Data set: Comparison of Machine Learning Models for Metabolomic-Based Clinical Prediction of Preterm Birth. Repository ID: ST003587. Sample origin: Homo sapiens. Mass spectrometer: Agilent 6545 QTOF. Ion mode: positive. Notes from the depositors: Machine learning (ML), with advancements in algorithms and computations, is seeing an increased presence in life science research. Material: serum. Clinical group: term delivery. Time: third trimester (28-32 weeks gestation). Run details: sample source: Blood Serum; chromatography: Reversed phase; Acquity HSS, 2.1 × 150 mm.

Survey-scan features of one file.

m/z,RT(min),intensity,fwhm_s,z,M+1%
295.189,6.06,3.1e2,2,-,-
182.984,6.06,2.7e2,6,-,-
237.109,6.07,3.5e2,4,-,-
177.148,6.07,6.5e2,3,-,-
261.103,6.07,4.6e2,3,-,-
214.113,6.07,3.8e2,3,-,-
293.135,6.08,2.7e2,2,-,-
309.130,6.08,9.6e2,5,-,-
247.153,6.08,7.1e2,5,-,-
223.093,6.09,3.4e2,3,-,-
309.166,6.09,3.4e2,11,-,-
291.117,6.10,8.9e2,4,-,-
111.968,6.10,2.9e2,6,-,-
163.568,6.10,8.4e2,5,-,-
317.193,6.10,3.7e2,2,-,-
82.022,6.10,2.8e2,4,-,-
239.162,6.11,8.1e2,4,-,-
507.312,6.11,1.6e3,9,1,25
283.151,6.12,1.6e3,4,-,-
239.088,6.12,5.4e2,3,-,-
282.167,6.12,3.8e2,3,-,-
251.125,6.13,4.2e2,26,-,-
127.073,6.13,3.8e2,18,-,-
97.007,6.13,3.3e2,11,-,-
253.140,6.14,4.0e2,16,-,-
287.182,6.14,3.6e2,6,-,-
225.110,6.15,5.2e2,5,-,-
255.119,6.15,3.0e2,4,-,-
249.109,6.16,3.1e2,3,-,-
204.099,6.16,1.6e3,3,-,-
202.099,6.16,5.4e2,4,-,-
141.554,6.16,3.6e2,3,-,-
339.177,6.16,3.1e2,5,-,-
239.125,6.17,3.1e2,5,-,-
80.993,6.17,3.0e2,6,-,-
285.095,6.18,1.3e3,3,-,-
140.068,6.18,3.1e2,2,-,-
233.076,6.19,5.4e2,2,-,-
265.141,6.20,8.2e2,8,-,-
211.094,6.20,8.0e2,3,-,-
303.120,6.20,6.2e2,4,-,-
69.515,6.20,3.4e2,3,-,-
551.339,6.21,1.4e3,9,1,26
134.547,6.21,4.1e2,4,-,-
105.954,6.21,2.8e2,4,-,-
82.022,6.22,3.1e2,2,-,-
325.161,6.22,4.5e2,14,-,-
233.114,6.23,4.4e2,14,-,-
357.187,6.24,1.1e3,3,-,-
277.141,6.24,3.3e2,4,-,-
381.186,6.24,3.0e2,5,-,-
239.162,6.24,1.0e3,4,-,-
596.368,6.24,3.4e2,5,-,-
241.140,6.25,7.1e2,6,-,-
221.114,6.26,1.5e3,10,-,-
127.073,6.26,4.2e2,15,-,-
80.993,6.26,2.9e2,4,-,-
341.192,6.26,3.6e2,2,-,-
237.109,6.27,1.4e3,4,-,-
595.365,6.28,1.1e3,8,-,-
225.147,6.28,2.8e2,2,-,-
144.139,6.28,1.1e3,3,-,-
197.078,6.28,6.3e2,3,-,-
183.149,6.28,4.4e2,3,-,-
264.157,6.30,1.3e3,3,-,-
249.109,6.30,4.8e2,7,-,-
267.120,6.31,8.3e2,4,-,-
105.033,6.31,3.3e2,2,-,-
303.119,6.32,4.5e2,3,-,-
97.007,6.32,3.6e2,7,-,-
291.120,6.32,3.2e2,2,-,-
243.157,6.32,4.4e2,2,-,-
255.120,6.33,1.2e3,3,-,-
639.391,6.33,7.0e2,8,-,-
223.093,6.33,4.0e2,3,-,-
302.032,6.33,2.9e2,2,-,-
311.181,6.34,3.4e2,6,-,-
283.150,6.34,2.6e2,4,-,-
261.109,6.35,5.7e2,7,-,-
111.967,6.35,2.9e2,3,-,-
235.130,6.36,7.2e2,8,-,-
353.202,6.36,4.4e2,9,-,-
323.146,6.37,5.2e2,19,-,-
99.003,6.37,4.4e2,82,-,-
105.953,6.37,3.1e2,3,-,-
299.145,6.37,8.6e2,4,-,-
369.187,6.37,3.9e2,10,-,-
209.114,6.38,8.8e2,4,-,-
683.416,6.38,4.6e2,8,-,-
235.094,6.38,4.4e2,2,-,-
252.156,6.39,9.0e2,4,-,-
279.156,6.39,4.2e2,17,-,-
311.145,6.39,2.8e2,3,-,-
197.115,6.40,3.6e2,4,-,-
200.163,6.40,3.3e2,4,-,-
357.187,6.41,1.6e3,3,-,-
253.140,6.41,3.0e2,6,-,-
157.082,6.41,4.5e2,22,-,-
943.988,6.42,2.9e2,3,-,-
255.193,6.43,7.2e2,3,-,-
375.216,6.43,5.2e2,9,-,-
277.141,6.43,4.5e2,28,-,-
144.138,6.43,3.8e2,4,-,-
337.161,6.43,1.3e3,4,-,-
134.096,6.44,7.6e2,3,-,-
265.104,6.44,4.1e2,5,-,-
122.096,6.44,5.5e2,5,-,-
397.229,6.44,3.8e2,8,-,-
293.135,6.45,5.6e2,10,-,-
329.156,6.45,4.7e2,6,-,-
293.195,6.45,3.6e2,4,-,-
80.993,6.45,3.0e2,5,-,-
195.099,6.46,1.5e3,3,-,-
243.157,6.46,9.2e2,3,-,-
182.985,6.46,2.7e2,11,-,-
390.254,6.47,4.1e2,6,-,-
111.968,6.47,3.8e2,4,-,-
311.182,6.47,2.9e2,6,-,-
279.120,6.47,4.1e2,3,-,-
433.275,6.48,6.0e2,8,-,-
135.946,6.48,3.5e2,4,-,-
241.177,6.48,3.5e2,3,-,-
268.224,6.49,4.4e2,3,-,-
419.242,6.49,3.9e2,6,-,-
241.104,6.50,4.3e2,2,-,-
216.196,6.52,3.7e2,2,-,-
238.148,6.52,3.6e2,6,-,-
302.031,6.52,6.4e2,3,-,-
339.177,6.52,5.3e2,9,-,-
269.136,6.52,3.1e2,5,-,-
304.028,6.53,3.8e2,3,-,-
441.254,6.53,3.7e2,5,-,-
88.509,6.53,5.0e2,91,-,-
291.156,6.53,3.1e2,10,-,-
68.993,6.54,1.2e3,91,-,-
90.008,6.54,8.4e2,73,-,-
192.107,6.54,3.2e2,3,-,-
135.945,6.54,2.9e2,4,-,-
477.302,6.55,8.6e2,9,-,-
432.255,6.55,5.8e2,6,-,-
134.118,6.56,3.0e2,3,-,-
82.022,6.57,3.3e2,4,-,-
291.120,6.57,3.2e2,3,-,-
522.331,6.57,3.1e2,5,-,-
182.985,6.57,3.2e2,7,-,-
122.096,6.58,5.5e2,6,-,-
112.967,6.58,3.6e2,3,-,-
227.104,6.58,6.0e2,4,-,-
148.112,6.59,1.6e3,4,-,-
521.328,6.59,1.1e3,8,-,-
943.988,6.59,2.8e2,6,-,-
121.088,6.59,6.0e2,4,-,-
253.140,6.59,4.6e2,6,-,-
142.976,6.59,3.1e2,9,-,-
144.138,6.60,1.2e3,3,-,-
263.125,6.60,9.7e2,7,-,-
267.120,6.60,3.6e2,7,-,-
111.967,6.60,2.8e2,4,-,-
295.151,6.61,8.8e2,6,-,-
236.162,6.61,4.3e2,4,-,-
69.515,6.61,4.0e2,4,-,-
170.575,6.61,8.5e2,3,-,-
193.120,6.61,8.0e2,8,-,-
387.234,6.61,6.2e2,5,-,-
243.158,6.62,9.0e2,4,-,-
261.169,6.62,7.2e2,3,-,-
305.134,6.63,5.9e2,5,-,-
263.161,6.63,1.1e3,4,-,-
565.354,6.63,9.8e2,9,1,27
331.208,6.64,5.3e2,8,-,-
97.007,6.64,3.6e2,23,-,-
209.114,6.64,3.1e2,2,-,-
293.172,6.64,3.9e2,4,-,-
177.006,6.64,3.8e2,4,-,-
609.380,6.65,1.0e3,9,-,-
278.172,6.65,3.5e2,3,-,-
140.068,6.65,2.9e2,4,-,-
135.945,6.65,3.3e2,7,-,-
256.190,6.66,4.1e2,1,-,-
281.136,6.66,2.7e2,2,-,-
401.167,6.66,9.4e2,4,-,-
131.001,6.66,3.5e2,2,-,-
100.075,6.66,3.2e2,3,-,-
109.101,6.67,8.6e2,3,-,-
142.562,6.68,1.1e3,4,-,-
227.125,6.68,9.0e2,4,-,-
89.939,6.68,3.0e2,2,-,-
289.095,6.68,5.0e2,4,-,-
311.145,6.69,7.3e2,7,-,-
247.130,6.69,2.9e2,3,-,-
327.177,6.70,1.2e3,12,-,-
61.508,6.70,4.4e2,81,-,-
170.154,6.70,2.7e2,2,-,-
309.166,6.71,3.6e2,12,-,-
360.211,6.71,6.1e2,10,-,-
183.101,6.71,3.0e2,10,-,-
653.406,6.72,8.1e2,9,-,-
375.234,6.72,7.1e2,5,-,-
697.433,6.72,4.8e2,8,-,-
82.021,6.72,3.0e2,5,-,-
271.115,6.73,7.8e2,6,-,-
251.125,6.74,4.2e2,7,-,-
142.976,6.74,3.0e2,3,-,-
253.140,6.74,5.7e2,6,-,-
285.167,6.74,3.4e2,6,-,-
265.176,6.74,3.3e2,2,-,-
269.172,6.75,4.3e2,3,-,-
112.966,6.75,3.4e2,12,-,-
177.007,6.75,2.8e2,1,-,-
78.997,6.76,7.2e2,90,-,-
741.458,6.76,2.6e2,6,-,-
177.089,6.77,3.8e2,3,-,-
100.112,6.77,3.3e2,5,-,-
297.130,6.78,5.9e2,5,-,-
277.141,6.78,2.7e2,2,-,-
382.224,6.78,8.5e2,8,-,-
193.120,6.78,7.6e2,4,-,-
406.219,6.78,4.3e2,7,-,-
89.939,6.78,3.0e2,6,-,-
226.974,6.79,4.8e2,3,-,-
334.236,6.79,8.3e2,3,-,-
182.984,6.79,3.1e2,5,-,-
404.237,6.80,8.3e2,9,-,-
80.993,6.80,3.2e2,3,-,-
112.059,6.80,3.1e2,2,-,-
123.080,6.80,3.0e2,4,-,-
237.109,6.81,5.6e2,10,-,-
291.156,6.81,3.2e2,8,-,-
210.146,6.82,1.3e3,4,-,-
188.164,6.82,5.5e2,4,-,-
404.738,6.82,2.9e2,3,-,-
339.177,6.83,2.8e2,4,-,-
426.250,6.84,6.0e2,10,2,51
448.263,6.84,4.6e2,7,-,-
69.515,6.84,3.5e2,6,-,-
292.190,6.84,3.7e2,2,-,-
157.083,6.85,4.5e2,42,-,-
219.174,6.86,4.7e2,3,-,-
277.140,6.86,3.8e2,6,-,-
142.976,6.86,3.1e2,9,-,-
100.112,6.86,3.0e2,3,-,-
389.213,6.87,3.8e2,3,-,-
470.277,6.88,4.4e2,6,-,-
264.157,6.88,3.5e2,3,-,-
205.119,6.89,1.3e3,4,-,-
315.177,6.89,1.1e3,3,-,-
301.198,6.90,8.6e2,6,-,-
313.197,6.90,3.8e2,2,-,-
265.141,6.90,3.2e2,5,-,-
195.138,6.91,1.5e3,7,-,-
259.053,6.91,4.9e2,2,-,-
492.290,6.91,3.7e2,5,-,-
222.102,6.92,1.3e3,3,-,-
157.122,6.92,7.3e2,3,-,-
274.049,6.92,7.0e2,3,-,-
323.145,6.92,4.3e2,11,-,-
140.068,6.92,4.0e2,10,-,-
355.172,6.92,3.2e2,2,-,-
112.966,6.92,2.8e2,6,-,-
142.056,6.92,1.1e3,3,-,-
230.175,6.92,1.0e3,4,-,-
125.096,6.92,8.9e2,4,-,-
271.151,6.92,8.5e2,5,-,-
298.073,6.92,8.0e2,3,-,-
443.194,6.92,7.5e2,3,-,-
132.549,6.92,6.9e2,3,-,-
259.085,6.92,5.6e2,4,-,-
257.047,6.92,5.0e2,3,-,-
107.085,6.92,3.4e2,3,-,-
171.101,6.92,3.4e2,3,-,-
287.079,6.93,6.3e2,4,-,-
162.068,6.93,4.4e2,4,-,-
153.091,6.93,3.6e2,3,-,-
251.125,6.93,2.8e2,3,-,-
198.185,6.93,2.8e2,2,-,-
283.150,6.94,3.0e2,3,-,-
223.094,6.95,5.6e2,3,-,-
281.135,6.95,3.6e2,4,-,-
326.051,6.95,3.4e2,4,-,-
241.119,6.95,5.0e2,3,-,-
158.154,6.96,5.6e2,3,-,-
423.198,6.96,5.3e2,4,-,-
339.140,6.96,3.6e2,8,-,-
279.039,6.96,4.4e2,3,-,-
355.208,6.96,4.4e2,4,-,-
182.984,6.97,2.8e2,3,-,-
134.118,6.97,4.0e2,18,-,-
193.119,6.98,5.0e2,7,-,-
251.162,6.98,5.0e2,13,-,-
313.161,6.99,7.1e2,4,-,-
337.161,6.99,5.1e2,7,-,-
177.006,6.99,3.2e2,2,-,-
265.104,7.00,7.1e2,4,-,-
195.099,7.00,3.4e2,2,-,-
309.166,7.00,2.8e2,5,-,-
237.109,7.01,1.1e3,4,-,-
209.151,7.02,4.6e2,4,-,-
253.140,7.03,6.7e2,5,-,-
265.141,7.03,4.5e2,16,-,-
112.967,7.03,3.0e2,3,-,-
82.022,7.04,4.3e2,6,-,-
135.946,7.04,3.7e2,19,-,-
283.151,7.05,5.1e2,5,-,-
69.515,7.05,3.8e2,6,-,-
100.112,7.05,3.2e2,6,-,-
233.114,7.06,4.8e2,9,-,-
89.940,7.06,3.4e2,14,-,-
80.993,7.06,3.4e2,2,-,-
261.110,7.06,1.3e3,3,-,-
381.188,7.06,4.2e2,8,-,-
140.068,7.06,2.9e2,1,-,-
292.152,7.07,5.9e2,4,-,-
535.344,7.07,5.0e2,11,-,-
313.197,7.07,4.6e2,7,-,-
339.140,7.07,3.0e2,3,-,-
236.162,7.07,1.2e3,9,-,-
292.190,7.07,3.5e2,2,-,-
491.316,7.07,3.4e2,9,-,-
251.125,7.08,4.1e2,4,-,-
254.173,7.09,3.3e2,3,-,-
182.984,7.09,3.1e2,8,-,-
191.164,7.10,4.6e2,3,-,-
279.156,7.10,1.3e3,4,-,-
623.396,7.10,6.4e2,9,-,-
579.370,7.10,6.3e2,10,-,-
219.099,7.10,4.0e2,3,-,-
253.105,7.11,8.0e2,5,-,-
285.203,7.11,3.6e2,2,-,-
311.182,7.12,4.5e2,5,-,-
119.960,7.12,5.3e2,88,-,-
279.120,7.12,3.9e2,3,-,-
253.177,7.13,8.2e2,4,-,-
711.448,7.13,4.4e2,10,-,-
293.171,7.13,4.2e2,31,-,-
667.422,7.13,6.0e2,10,-,-
142.976,7.13,3.6e2,12,-,-
112.966,7.14,3.3e2,5,-,-
263.125,7.15,1.1e3,4,-,-
490.297,7.15,6.7e2,6,-,-
134.118,7.15,4.5e2,8,-,-
97.007,7.15,3.6e2,13,-,-
411.245,7.15,7.5e2,9,-,-
433.258,7.15,7.5e2,9,-,-
423.198,7.15,6.4e2,5,-,-
367.218,7.15,5.9e2,8,-,-
69.515,7.15,2.9e2,3,-,-
755.475,7.15,2.8e2,4,-,-
163.075,7.16,1.3e3,5,-,-
341.193,7.16,1.2e3,4,-,-
389.232,7.16,7.0e2,7,2,51
270.205,7.16,5.4e2,2,-,-
295.152,7.16,2.8e2,5,-,-
145.064,7.16,4.7e2,3,-,-
142.042,7.16,4.1e2,2,-,-
117.070,7.16,3.5e2,2,-,-
209.114,7.16,3.5e2,3,-,-
292.188,7.17,4.4e2,3,-,-
227.059,7.18,1.2e3,4,-,-
239.164,7.18,1.1e3,3,-,-
382.144,7.18,8.5e2,4,-,-
125.095,7.18,7.9e2,3,-,-
301.198,7.18,4.1e2,11,-,-
293.136,7.18,2.7e2,4,-,-
359.137,7.18,1.3e3,4,-,-
329.103,7.18,1.3e3,3,-,-
587.308,7.18,1.1e3,2,-,-
171.101,7.18,1.0e3,3,-,-
320.182,7.18,9.0e2,3,-,-
185.569,7.18,8.6e2,3,-,-
292.211,7.18,5.9e2,3,-,-
404.125,7.18,3.9e2,3,-,-
169.594,7.18,3.7e2,2,-,-
381.118,7.18,3.6e2,3,-,-
328.096,7.19,9.2e2,4,-,-
158.154,7.19,6.9e2,4,-,-
245.069,7.19,4.6e2,2,-,-
398.109,7.19,3.8e2,4,-,-
221.153,7.19,3.7e2,3,-,-
455.271,7.19,7.5e2,9,2,39
355.125,7.19,3.3e2,1,-,-
376.126,7.19,3.2e2,2,-,-
125.986,7.20,1.1e3,77,-,-
411.747,7.20,3.6e2,7,-,-
254.247,7.20,3.6e2,2,-,-
477.284,7.21,6.2e2,8,2,55
353.193,7.21,3.5e2,5,-,-
433.760,7.21,3.5e2,6,-,-
321.166,7.21,2.8e2,3,-,-
373.218,7.22,7.6e2,7,-,-
499.297,7.22,4.7e2,10,-,-
390.224,7.22,4.3e2,2,-,-
521.311,7.22,3.5e2,6,-,-
488.298,7.22,3.2e2,2,-,-
311.145,7.23,3.4e2,6,-,-
466.313,7.23,2.9e2,2,-,-
117.959,7.23,2.7e2,2,-,-
339.177,7.24,2.8e2,4,-,-
261.145,7.24,5.2e2,9,-,-
182.984,7.24,3.2e2,15,-,-
266.145,7.25,1.1e3,3,-,-
